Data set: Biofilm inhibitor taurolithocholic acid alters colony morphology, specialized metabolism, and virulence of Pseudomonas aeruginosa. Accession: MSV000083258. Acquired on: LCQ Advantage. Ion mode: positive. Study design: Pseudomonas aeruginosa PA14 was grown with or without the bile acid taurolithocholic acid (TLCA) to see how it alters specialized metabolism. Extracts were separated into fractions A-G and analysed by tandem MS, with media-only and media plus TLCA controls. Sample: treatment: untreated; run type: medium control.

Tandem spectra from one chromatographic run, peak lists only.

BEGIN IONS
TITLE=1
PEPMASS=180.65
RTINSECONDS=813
71.84 160
104.79 114
106.92 79
109.05 55
120.90 47
123.04 303
152.98 44
162.12 35
162.82 999
166.55 173
END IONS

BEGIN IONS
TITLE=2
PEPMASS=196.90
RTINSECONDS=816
83.84 112
122.59 136
135.88 106
136.90 150
150.82 272
153.10 334
154.77 79
160.59 260
163.67 489
164.71 364
166.63 285
169.20 209
178.06 276
178.75 688
181.43 220
182.48 999
END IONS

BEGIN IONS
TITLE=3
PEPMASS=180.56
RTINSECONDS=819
56.87 87
104.86 98
122.97 87
134.76 25
162.71 999
163.50 77
165.24 274
166.37 129
END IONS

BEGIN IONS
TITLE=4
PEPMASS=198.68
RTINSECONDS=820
110.85 79
120.97 440
122.10 106
126.72 70
151.85 95
162.89 599
166.66 999
170.63 92
172.93 33
179.17 134
180.95 371
182.97 43
184.58 932
196.95 283
END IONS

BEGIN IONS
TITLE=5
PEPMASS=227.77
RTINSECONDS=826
108.95 42
140.83 36
144.93 41
148.55 30
152.98 21
157.15 30
180.60 38
185.48 35
190.76 125
208.74 167
210.73 999
END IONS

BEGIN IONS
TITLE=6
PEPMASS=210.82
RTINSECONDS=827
69.78 38
80.82 116
106.38 32
116.44 25
125.90 125
127.15 39
140.90 31
148.16 48
148.93 999
165.90 60
174.79 23
178.59 44
192.96 209
194.06 103
207.02 106
210.61 20
END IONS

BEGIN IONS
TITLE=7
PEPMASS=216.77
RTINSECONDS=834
110.83 235
117.91 87
126.88 117
152.39 31
170.34 140
173.00 168
184.60 61
198.64 999
199.91 189
202.57 98
END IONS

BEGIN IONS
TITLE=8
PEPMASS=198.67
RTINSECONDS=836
96.74 354
102.38 187
107.11 94
112.99 123
114.55 127
120.72 71
124.67 56
134.92 49
150.73 55
162.57 29
166.53 999
170.43 95
171.13 93
181.12 395
181.73 32
184.53 42
188.98 86
END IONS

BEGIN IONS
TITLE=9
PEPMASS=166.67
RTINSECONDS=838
70.92 29
73.95 23
80.57 22
104.77 42
107.03 38
109.09 33
120.01 193
121.13 30
124.90 45
130.95 142
134.67 188
148.56 174
151.05 26
151.89 135
152.58 999
166.60 242
END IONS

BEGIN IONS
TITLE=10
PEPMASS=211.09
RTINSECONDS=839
97.02 54
118.89 48
148.90 999
149.64 61
152.92 37
154.96 44
164.69 40
167.30 43
175.72 53
182.92 197
192.98 57
211.32 103
END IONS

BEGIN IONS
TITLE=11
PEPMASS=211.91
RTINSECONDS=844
70.09 163
116.82 81
125.03 42
136.59 50
141.02 68
148.87 999
149.73 59
150.47 83
151.91 67
157.90 94
164.62 109
165.73 41
174.84 98
183.28 62
184.09 85
193.82 170
194.87 174
197.79 28
212.14 102
END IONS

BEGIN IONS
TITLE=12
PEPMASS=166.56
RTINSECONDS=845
104.91 215
106.72 79
119.96 179
120.94 27
123.22 61
130.88 179
133.56 180
134.68 576
138.76 52
148.56 535
150.64 100
151.44 24
152.51 999
166.69 136
END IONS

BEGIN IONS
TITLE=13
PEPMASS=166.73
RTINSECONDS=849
73.61 80
104.70 118
106.96 118
119.79 93
131.70 65
132.66 22
134.09 125
134.79 572
137.84 23
138.97 32
145.13 31
147.96 26
148.73 256
150.76 140
151.60 62
152.58 999
154.31 40
166.65 133
END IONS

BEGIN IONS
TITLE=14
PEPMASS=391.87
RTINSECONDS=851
112.49 20
149.01 999
150.10 65
166.75 466
167.81 43
169.24 26
179.82 32
260.57 101
261.59 21
278.72 605
279.63 97
373.04 21
END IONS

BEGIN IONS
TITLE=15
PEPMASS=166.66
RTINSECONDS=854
105.02 61
119.95 145
130.19 22
133.44 31
134.65 694
138.22 23
147.76 25
148.86 337
151.42 51
152.58 999
166.65 158
END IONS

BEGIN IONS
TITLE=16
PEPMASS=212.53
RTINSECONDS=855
69.85 187
96.65 221
114.76 160
131.62 299
135.00 262
143.09 72
148.93 52
149.98 184
151.05 62
155.16 174
157.71 129
165.38 120
167.64 132
177.02 652
179.56 117
181.13 65
184.88 186
194.89 999
198.67 69
END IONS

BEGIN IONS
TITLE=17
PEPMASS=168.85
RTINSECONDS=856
92.88 67
93.96 50
94.86 167
107.11 430
108.80 105
118.82 47
120.73 31
122.85 621
132.71 109
134.62 92
136.76 470
139.03 84
145.61 116
149.94 110
150.81 999
151.74 135
154.57 418
168.60 270
END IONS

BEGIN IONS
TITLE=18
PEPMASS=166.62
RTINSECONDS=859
86.84 43
96.95 109
104.74 109
105.94 33
106.92 72
119.92 340
131.88 32
133.49 104
134.68 483
138.45 45
140.65 61
148.74 343
152.54 999
153.57 78
166.61 161
END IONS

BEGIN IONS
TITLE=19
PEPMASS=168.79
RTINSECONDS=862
84.13 63
106.92 111
108.80 143
121.87 104
122.83 88
131.64 112
132.65 207
136.74 474
150.86 999
152.02 62
153.67 24
154.56 368
END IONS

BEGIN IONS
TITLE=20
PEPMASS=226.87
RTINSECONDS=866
95.16 126
109.23 278
111.95 53
114.61 200
128.78 110
137.54 131
138.75 90
169.07 234
170.46 56
179.82 50
180.78 86
191.11 257
198.38 31
208.86 999
212.75 292
227.10 240
END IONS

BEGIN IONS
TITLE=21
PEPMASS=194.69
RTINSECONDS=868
88.55 293
123.68 126
132.80 182
138.10 459
138.97 221
151.01 174
159.01 62
161.54 47
162.75 999
176.46 117
179.52 66
182.79 186
END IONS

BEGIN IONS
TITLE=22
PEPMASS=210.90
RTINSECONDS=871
104.78 44
123.22 87
126.65 70
132.89 58
148.96 999
154.88 70
165.66 54
168.82 30
174.54 50
178.66 82
182.87 116
189.68 72
191.54 211
192.82 125
193.95 103
211.18 54
END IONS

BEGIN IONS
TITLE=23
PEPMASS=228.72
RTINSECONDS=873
113.93 67
153.79 60
158.87 72
179.08 67
183.04 53
192.89 111
201.09 153
210.78 999
211.66 242
214.87 184
225.08 58
END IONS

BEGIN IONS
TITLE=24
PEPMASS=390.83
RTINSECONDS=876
112.60 40
148.99 999
166.77 630
180.72 20
244.64 25
259.55 22
260.49 181
277.92 40
278.72 477
330.62 31
376.62 99
END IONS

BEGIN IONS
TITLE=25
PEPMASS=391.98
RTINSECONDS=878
112.66 36
148.93 999
149.92 129
163.01 38
166.76 745
167.94 52
180.99 36
206.20 60
258.00 32
259.68 29
260.46 221
261.69 29
278.76 792
279.83 141
337.94 27
343.04 29
END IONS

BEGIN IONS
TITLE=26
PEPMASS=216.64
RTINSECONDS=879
82.67 51
112.65 84
154.84 116
155.56 219
159.48 343
160.08 185
160.98 50
172.71 100
180.71 189
185.00 52
188.73 275
197.79 377
198.77 999
199.83 370
202.68 283
END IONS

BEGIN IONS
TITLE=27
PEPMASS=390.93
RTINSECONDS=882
112.50 37
149.00 999
165.82 32
166.83 459
180.15 36
260.49 271
276.44 39
277.97 59
278.77 701
354.55 25
END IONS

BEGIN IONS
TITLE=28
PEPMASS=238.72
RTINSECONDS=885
108.70 29
162.82 999
186.50 88
208.52 65
210.81 201
212.60 140
221.03 71
224.67 30
228.06 111
238.61 26
END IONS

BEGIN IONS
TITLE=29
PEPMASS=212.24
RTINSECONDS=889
95.11 104
117.68 96
150.00 518
156.81 182
176.87 359
189.95 41
194.82 999
207.59 76
208.48 163
END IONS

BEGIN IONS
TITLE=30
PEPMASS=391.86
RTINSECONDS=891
112.69 26
148.97 999
163.02 57
166.76 556
167.71 25
180.62 25
259.48 28
260.54 103
277.55 46
278.69 641
279.82 84
359.77 28
END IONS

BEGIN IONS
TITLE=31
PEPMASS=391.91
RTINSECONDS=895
148.98 999
149.85 59
162.84 22
166.74 540
194.15 26
259.42 41
260.46 148
278.70 492
279.88 54
335.70 25
END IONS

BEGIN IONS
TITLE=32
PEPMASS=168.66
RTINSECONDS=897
80.84 50
104.79 48
106.89 132
109.02 96
121.70 26
131.79 63
132.99 209
136.69 428
140.95 72
149.72 212
150.69 999
153.66 92
154.53 471
168.73 259
END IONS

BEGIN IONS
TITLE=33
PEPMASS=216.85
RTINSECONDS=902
83.92 65
95.01 111
110.53 119
127.56 74
136.50 233
138.77 86
140.80 80
158.50 43
159.96 35
161.24 55
169.70 97
172.68 50
179.12 119
198.17 801
198.82 999
199.84 263
200.96 115
207.45 77
214.79 65
216.70 454
END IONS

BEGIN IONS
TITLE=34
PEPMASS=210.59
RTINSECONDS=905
122.88 60
148.12 186
148.89 999
174.43 122
177.74 187
178.82 39
182.79 182
192.00 107
192.78 479
194.11 60
END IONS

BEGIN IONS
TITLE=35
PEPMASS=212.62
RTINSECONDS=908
78.57 55
128.84 64
147.18 31
159.01 79
169.19 53
176.89 98
180.78 153
184.70 42
193.96 113
194.69 999
196.70 27
212.31 72
END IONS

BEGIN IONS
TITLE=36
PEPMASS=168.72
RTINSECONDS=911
98.87 80
105.00 23
105.83 53
106.95 138
108.58 122
124.85 117
132.86 271
135.56 54
136.66 401
150.33 475
150.94 999
153.03 152
154.69 782
168.72 87
END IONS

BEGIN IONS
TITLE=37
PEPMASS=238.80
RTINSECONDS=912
122.68 53
150.91 64
161.64 35
162.78 999
183.10 55
184.64 24
192.40 105
200.40 97
204.80 26
206.72 41
214.67 45
220.67 104
221.61 51
224.65 63
END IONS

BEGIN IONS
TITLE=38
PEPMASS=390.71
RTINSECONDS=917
111.39 24
112.53 120
148.98 999
166.04 50
166.74 577
251.02 21
260.17 242
278.75 555
296.91 31
357.81 33
372.33 26
END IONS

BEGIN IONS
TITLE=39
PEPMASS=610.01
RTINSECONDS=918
252.86 50
266.66 132
269.10 109
284.70 105
298.56 31
334.27 189
354.82 999
372.44 71
386.47 82
414.72 50
417.94 73
469.62 21
565.42 72
577.02 98
END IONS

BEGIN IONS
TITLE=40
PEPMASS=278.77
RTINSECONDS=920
149.06 572
200.64 205
203.38 167
204.63 999
206.58 300
242.72 54
250.63 175
255.51 153
260.63 237
263.07 170
264.30 549
268.49 34
END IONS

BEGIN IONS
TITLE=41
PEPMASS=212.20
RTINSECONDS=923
109.13 127
118.79 226
135.98 90
147.86 141
148.94 113
149.94 307
158.69 55
175.26 318
176.70 274
179.77 81
184.21 54
186.17 350
194.81 999
END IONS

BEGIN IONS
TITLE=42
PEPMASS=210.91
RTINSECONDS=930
69.75 24
80.82 71
123.57 34
142.17 26
148.93 999
178.94 41
182.82 85
192.69 361
195.95 147
198.40 21
202.61 33
211.07 23
END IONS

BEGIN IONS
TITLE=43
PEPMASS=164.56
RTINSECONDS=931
55.34 372
106.99 445
107.88 153
119.63 178
120.70 332
131.68 999
132.74 278
133.50 91
134.96 333
146.33 434
147.07 81
149.38 447
150.56 875
164.72 238
END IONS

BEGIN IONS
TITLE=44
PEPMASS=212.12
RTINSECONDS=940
70.87 171
111.88 230
140.79 167
149.68 248
158.15 119
165.10 255
175.54 85
176.61 783
182.72 85
184.06 222
192.62 141
194.06 194
194.66 999
198.71 35
202.99 62
END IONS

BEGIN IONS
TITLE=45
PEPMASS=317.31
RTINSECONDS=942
204.61 298
286.22 107
291.16 999
299.73 54
308.03 153
314.73 80
END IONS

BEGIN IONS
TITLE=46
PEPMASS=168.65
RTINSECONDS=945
105.53 55
108.77 33
112.95 57
122.85 164
132.53 52
134.88 20
136.81 58
138.50 43
141.02 32
150.71 999
154.42 805
END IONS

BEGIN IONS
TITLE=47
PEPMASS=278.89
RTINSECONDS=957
86.85 39
148.81 478
166.98 92
178.90 74
194.61 36
204.56 999
260.09 42
261.01 263
262.09 34
264.71 45
266.69 45
276.24 41
END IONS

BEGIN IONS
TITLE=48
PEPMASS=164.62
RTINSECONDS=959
86.80 120
88.99 134
103.67 97
104.78 105
105.99 200
117.93 59
119.68 128
120.61 64
131.61 518
132.92 789
133.72 424
135.97 417
146.58 289
149.59 441
150.35 468
164.26 999
END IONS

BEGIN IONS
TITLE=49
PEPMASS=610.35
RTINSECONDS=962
251.66 79
266.95 68
268.83 96
281.17 55
282.88 61
284.67 321
298.59 413
312.40 59
354.79 999
358.17 37
372.67 89
386.46 152
577.18 41
610.22 56
END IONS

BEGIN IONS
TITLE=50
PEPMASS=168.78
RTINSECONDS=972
106.86 56
108.77 67
118.80 27
122.86 26
124.82 144
131.62 57
132.91 190
136.78 334
150.61 999
154.50 363
168.71 75
END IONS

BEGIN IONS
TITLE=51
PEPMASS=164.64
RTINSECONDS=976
95.20 102
106.80 112
117.73 43
118.77 78
131.44 131
132.71 301
133.73 62
136.07 78
149.62 999
150.28 161
164.85 52
END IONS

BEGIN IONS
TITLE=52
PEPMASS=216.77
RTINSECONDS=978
110.80 105
114.00 194
142.68 54
146.57 148
172.84 78
186.81 52
188.76 420
198.20 477
198.84 999
200.04 64
202.54 145
216.81 156
END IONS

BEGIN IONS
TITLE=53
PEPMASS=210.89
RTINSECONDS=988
69.91 46
98.75 53
108.94 40
113.88 67
136.59 69
147.01 25
148.93 999
150.87 43
164.59 137
167.03 93
174.67 54
178.71 131
192.84 169
193.88 171
195.85 21
END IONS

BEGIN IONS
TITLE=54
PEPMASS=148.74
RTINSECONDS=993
74.90 30
84.82 54
102.60 87
104.89 56
115.73 30
116.65 999
130.03 167
130.75 195
134.64 240
147.02 28
148.67 45
END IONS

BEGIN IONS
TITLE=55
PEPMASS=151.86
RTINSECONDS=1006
88.80 198
92.86 67
106.66 108
107.93 53
132.74 587
133.93 114
134.69 999
140.74 34
END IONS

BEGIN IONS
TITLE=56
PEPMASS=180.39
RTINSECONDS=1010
104.86 209
116.76 35
120.71 42
122.71 137
134.83 30
152.75 67
159.51 56
161.78 159
162.71 999
165.58 39
180.16 97
END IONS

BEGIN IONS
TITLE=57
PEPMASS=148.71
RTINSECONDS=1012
84.75 43
104.00 21
116.63 999
129.89 63
130.83 80
133.65 111
134.61 323
138.77 48
END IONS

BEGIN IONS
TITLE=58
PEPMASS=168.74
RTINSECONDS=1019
71.05 45
78.81 97
94.90 117
96.56 39
105.89 65
106.82 102
108.90 159
123.71 42
125.00 26
132.34 47
133.12 38
136.69 492
140.69 52
149.53 84
150.63 999
151.64 46
153.84 44
154.64 549
168.54 74
END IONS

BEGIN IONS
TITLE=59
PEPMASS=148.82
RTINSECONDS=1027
72.71 177
84.95 32
100.84 48
101.59 174
105.04 91
116.54 999
129.96 53
130.82 62
133.54 68
134.42 439
135.60 65
149.06 49
END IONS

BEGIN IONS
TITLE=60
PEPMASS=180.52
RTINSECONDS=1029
67.74 50
104.83 91
118.84 153
134.75 61
144.73 97
152.59 24
162.72 999
166.59 161
180.65 77
END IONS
